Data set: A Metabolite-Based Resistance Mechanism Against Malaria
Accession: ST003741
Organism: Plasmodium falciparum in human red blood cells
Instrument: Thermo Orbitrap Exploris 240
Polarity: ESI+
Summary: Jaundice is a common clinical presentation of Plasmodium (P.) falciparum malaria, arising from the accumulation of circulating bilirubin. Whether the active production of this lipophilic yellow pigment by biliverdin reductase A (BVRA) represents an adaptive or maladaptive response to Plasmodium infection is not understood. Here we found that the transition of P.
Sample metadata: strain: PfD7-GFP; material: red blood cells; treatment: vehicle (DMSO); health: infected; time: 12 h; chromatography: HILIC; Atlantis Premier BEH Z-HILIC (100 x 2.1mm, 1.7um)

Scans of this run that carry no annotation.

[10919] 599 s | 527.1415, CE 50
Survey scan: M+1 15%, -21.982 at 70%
- ++++ (> 70 %): 191.0399
- + (≤ 10 %): 391.3265, 400.6906, 448.5484

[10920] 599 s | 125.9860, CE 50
- ++++ (> 70 %): 43.0289, 44.5526, 58.3431, 68.5005, 108.0445

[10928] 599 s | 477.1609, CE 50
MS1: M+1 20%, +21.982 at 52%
- ++++ (> 70 %): 124.0067
- +++ (30–70 %): 51.5466, 150.4066, 188.5433, 218.8629, 331.0923

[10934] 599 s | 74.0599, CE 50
- ++++ (> 70 %): 46.0651
- + (≤ 10 %): 74.0600

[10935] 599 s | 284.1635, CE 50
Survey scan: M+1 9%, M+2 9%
- ++++ (> 70 %): 105.5265, 239.1072
- +++ (30–70 %): 81.7153, 100.5691

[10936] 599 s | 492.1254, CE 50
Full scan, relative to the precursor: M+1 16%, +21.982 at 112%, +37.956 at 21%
- ++++ (> 70 %): 52.9664, 74.3195, 119.6956, 126.5142, 126.7686, 146.7791, 285.0028
- +++ (30–70 %): 103.1478

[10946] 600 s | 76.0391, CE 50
- ++++ (> 70 %): 76.0395
- +++ (30–70 %): 73.1763

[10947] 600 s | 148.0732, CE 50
- ++++ (> 70 %): 85.0476
- +++ (30–70 %): 84.0443, 131.0535
- + (≤ 10 %): 56.0494, 57.0528, 102.0744, 103.0583, 130.0503

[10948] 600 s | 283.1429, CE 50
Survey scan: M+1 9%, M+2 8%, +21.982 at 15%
- ++++ (> 70 %): 239.1060
- +++ (30–70 %): 78.9193, 161.8574, 215.9408, 260.9781

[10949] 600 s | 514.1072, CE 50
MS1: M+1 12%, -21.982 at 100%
- ++++ (> 70 %): 324.0506
- +++ (30–70 %): 168.9435, 195.9906, 196.9728, 197.9835, 222.9778, 240.9866, 290.3211

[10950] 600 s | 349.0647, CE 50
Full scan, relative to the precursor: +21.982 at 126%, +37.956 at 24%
- ++++ (> 70 %): 159.0064
- ++ (10–30 %): 88.8958, 116.0005, 116.9851, 334.6721

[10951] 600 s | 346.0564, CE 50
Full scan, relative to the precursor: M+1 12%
- ++++ (> 70 %): 128.9874
- +++ (30–70 %): 53.0065, 155.9988, 164.0447, 336.2061

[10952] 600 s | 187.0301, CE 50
- ++++ (> 70 %): 42.4244, 43.8732, 44.0462, 56.1903, 72.0058, 118.8102, 119.9756

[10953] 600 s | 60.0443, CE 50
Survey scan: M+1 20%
- ++++ (> 70 %): 60.0443
- +++ (30–70 %): 43.0178
- + (≤ 10 %): 40.4669, 42.0337

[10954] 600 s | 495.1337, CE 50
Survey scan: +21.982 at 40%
- ++++ (> 70 %): 74.3500, 96.7282, 111.2363, 145.0397, 175.3069, 233.4624

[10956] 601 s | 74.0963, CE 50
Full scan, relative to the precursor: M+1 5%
- ++++ (> 70 %): 74.0964
- ++ (10–30 %): 46.0651

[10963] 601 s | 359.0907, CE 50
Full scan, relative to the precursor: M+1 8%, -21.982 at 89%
- ++++ (> 70 %): 191.0401
- + (≤ 10 %): 129.0781, 173.0299, 259.9130, 297.2511

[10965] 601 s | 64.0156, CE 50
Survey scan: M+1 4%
- ++++ (> 70 %): 61.4227

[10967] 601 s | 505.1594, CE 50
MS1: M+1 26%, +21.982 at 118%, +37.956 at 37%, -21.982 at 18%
- ++++ (> 70 %): 119.0986, 205.1075, 270.0288, 364.8759

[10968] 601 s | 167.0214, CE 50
- ++++ (> 70 %): 84.9597
- ++ (10–30 %): 51.0310, 102.0928

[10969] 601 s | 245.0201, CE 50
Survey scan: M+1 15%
- ++++ (> 70 %): 116.9985
- +++ (30–70 %): 99.9717, 117.9827, 140.9978, 208.0585

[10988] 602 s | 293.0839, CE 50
- ++++ (> 70 %): 84.5224, 188.0848, 190.0994, 293.0840

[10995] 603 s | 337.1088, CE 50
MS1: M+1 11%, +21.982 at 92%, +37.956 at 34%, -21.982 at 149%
- ++++ (> 70 %): 191.0407
- +++ (30–70 %): 77.0490, 165.0171, 172.8934, 185.9653

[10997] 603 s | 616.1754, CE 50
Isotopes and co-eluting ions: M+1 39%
- ++++ (> 70 %): 498.1497, 557.1616, 616.1775
- +++ (30–70 %): 497.1409
- ++ (10–30 %): 483.1306
- + (≤ 10 %): 102.8610, 482.1249

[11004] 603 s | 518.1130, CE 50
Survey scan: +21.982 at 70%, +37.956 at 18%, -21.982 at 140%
- ++++ (> 70 %): 55.5871, 121.9702, 158.1337

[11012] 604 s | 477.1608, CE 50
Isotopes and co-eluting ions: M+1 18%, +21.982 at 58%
- ++++ (> 70 %): 57.7249, 67.7418, 181.0355, 331.0937, 458.3310

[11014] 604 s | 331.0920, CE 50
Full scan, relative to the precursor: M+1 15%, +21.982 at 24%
- ++++ (> 70 %): 124.0069, 142.0173
- +++ (30–70 %): 185.0231, 203.0342
- ++ (10–30 %): 56.9648, 56.9974, 82.9347, 159.0445, 165.0331, 193.7901, 207.1538, 226.0489, 312.1282, 313.0835

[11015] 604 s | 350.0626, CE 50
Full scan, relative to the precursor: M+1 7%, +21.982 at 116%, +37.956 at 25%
- ++++ (> 70 %): 116.9988
- +++ (30–70 %): 99.9723, 117.9821, 160.0044
- ++ (10–30 %): 74.9621, 140.9986, 141.9475

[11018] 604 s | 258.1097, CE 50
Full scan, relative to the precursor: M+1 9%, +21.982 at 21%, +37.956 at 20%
- ++++ (> 70 %): 104.1070
- +++ (30–70 %): 125.0003
- ++ (10–30 %): 60.0808, 86.0965

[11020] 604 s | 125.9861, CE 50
- ++++ (> 70 %): 108.0444
- +++ (30–70 %): 47.5929, 80.0676, 81.6734, 87.0634

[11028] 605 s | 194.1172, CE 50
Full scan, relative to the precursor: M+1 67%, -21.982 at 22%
- ++++ (> 70 %): 135.0437
- +++ (30–70 %): 58.0652, 194.1175
- ++ (10–30 %): 107.0492

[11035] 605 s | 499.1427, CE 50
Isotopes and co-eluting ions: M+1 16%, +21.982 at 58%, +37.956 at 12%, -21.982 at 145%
- ++++ (> 70 %): 111.8667, 226.1045, 319.1819, 353.0769, 364.1744, 459.2298

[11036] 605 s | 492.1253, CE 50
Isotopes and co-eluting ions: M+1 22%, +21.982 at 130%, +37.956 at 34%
- ++++ (> 70 %): 74.6759, 107.6321, 204.4697

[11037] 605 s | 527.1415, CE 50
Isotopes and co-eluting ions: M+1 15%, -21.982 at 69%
- ++++ (> 70 %): 191.0402
- ++ (10–30 %): 73.9442, 403.9179, 478.0898

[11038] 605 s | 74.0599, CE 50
- ++++ (> 70 %): 46.0650
- + (≤ 10 %): 74.0600

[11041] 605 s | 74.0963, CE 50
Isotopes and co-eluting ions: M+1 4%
- ++++ (> 70 %): 74.0963
- ++ (10–30 %): 46.0650

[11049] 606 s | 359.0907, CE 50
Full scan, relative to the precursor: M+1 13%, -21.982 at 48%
- ++++ (> 70 %): 191.0398
- ++ (10–30 %): 72.8282, 80.3996, 98.7681, 244.4783, 258.4117

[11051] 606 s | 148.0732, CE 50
- ++++ (> 70 %): 85.0475
- +++ (30–70 %): 84.0444, 131.0530
- + (≤ 10 %): 103.0583

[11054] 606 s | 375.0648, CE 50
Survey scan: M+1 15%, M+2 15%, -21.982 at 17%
- ++++ (> 70 %): 55.7357, 60.2053, 64.3200, 65.2409, 77.3891, 82.6958, 88.3143, 102.7337, 122.7594, 156.3216, 174.9770, 207.0143, 258.5806

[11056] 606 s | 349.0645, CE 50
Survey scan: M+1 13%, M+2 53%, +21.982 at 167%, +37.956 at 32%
- ++++ (> 70 %): 59.4642, 89.4873, 159.0065
- +++ (30–70 %): 105.9878

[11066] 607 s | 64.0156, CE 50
- ++++ (> 70 %): 42.6447, 52.1946, 55.4676

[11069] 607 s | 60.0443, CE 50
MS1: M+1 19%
- ++++ (> 70 %): 60.0443
- +++ (30–70 %): 43.0178
- + (≤ 10 %): 42.0338

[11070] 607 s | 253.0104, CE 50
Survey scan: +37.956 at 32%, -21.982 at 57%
- ++++ (> 70 %): 123.3743, 139.4499, 151.9010

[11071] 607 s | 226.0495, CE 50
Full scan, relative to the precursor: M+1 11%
- ++++ (> 70 %): 56.7931, 117.9935, 132.3660, 141.0771

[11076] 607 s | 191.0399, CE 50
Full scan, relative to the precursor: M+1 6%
- ++++ (> 70 %): 191.0403
- ++ (10–30 %): 46.2836, 59.3344, 73.7041, 98.0452, 120.5169, 137.2186, 150.3582

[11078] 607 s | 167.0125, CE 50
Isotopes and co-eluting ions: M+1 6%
- ++++ (> 70 %): 84.9597
- ++ (10–30 %): 41.2390, 57.5575, 58.7925
- + (≤ 10 %): 40.7895, 106.7358, 120.6770

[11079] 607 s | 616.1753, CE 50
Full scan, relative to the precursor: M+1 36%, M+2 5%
- ++++ (> 70 %): 498.1494, 557.1660, 616.1759
- +++ (30–70 %): 497.1432
- ++ (10–30 %): 483.1249, 498.0668
- + (≤ 10 %): 75.9198, 374.1320, 498.2258, 557.9780

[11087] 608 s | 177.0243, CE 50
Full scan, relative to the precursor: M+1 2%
- ++++ (> 70 %): 177.0246
- +++ (30–70 %): 58.9224, 83.0974, 159.0133

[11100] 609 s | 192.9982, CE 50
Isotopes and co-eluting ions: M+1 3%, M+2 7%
- ++++ (> 70 %): 49.9785, 50.6109, 58.0989, 94.7007, 94.7295, 143.0581

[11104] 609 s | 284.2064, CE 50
- ++++ (> 70 %): 62.7544, 64.7596, 83.8238, 143.4285, 186.6916, 270.7757

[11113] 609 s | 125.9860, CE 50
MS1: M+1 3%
- ++++ (> 70 %): 108.0442
- +++ (30–70 %): 49.5320, 54.3935, 60.7836, 60.8416, 68.7278, 92.3812, 99.9412

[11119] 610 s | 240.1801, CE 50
- ++++ (> 70 %): 53.7191, 69.9737, 94.1161

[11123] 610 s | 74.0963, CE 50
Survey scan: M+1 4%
- ++++ (> 70 %): 74.0964
- ++ (10–30 %): 46.0650

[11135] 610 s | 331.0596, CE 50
- ++++ (> 70 %): 177.0245
- ++ (10–30 %): 76.9956, 159.9982, 326.9520

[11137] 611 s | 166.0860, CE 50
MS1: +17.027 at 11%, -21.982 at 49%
- ++++ (> 70 %): 120.0811

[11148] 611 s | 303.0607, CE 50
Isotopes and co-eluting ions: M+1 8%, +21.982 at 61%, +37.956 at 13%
- ++++ (> 70 %): 145.0288, 189.0178
- +++ (30–70 %): 66.0849, 109.9918, 128.0015, 232.0754
- ++ (10–30 %): 132.8391, 150.9534

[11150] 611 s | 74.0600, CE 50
- ++++ (> 70 %): 46.0651
- + (≤ 10 %): 74.0600

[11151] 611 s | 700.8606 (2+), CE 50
- ++++ (> 70 %): 305.5147, 322.7726, 708.4267

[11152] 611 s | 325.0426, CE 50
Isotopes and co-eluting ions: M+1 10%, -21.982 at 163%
- ++++ (> 70 %): 136.0040, 138.9705, 157.4736, 165.5162, 183.4501, 226.3247

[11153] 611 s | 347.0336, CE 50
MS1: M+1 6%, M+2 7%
- ++++ (> 70 %): 192.9985
- +++ (30–70 %): 55.0809, 183.8025, 249.9128
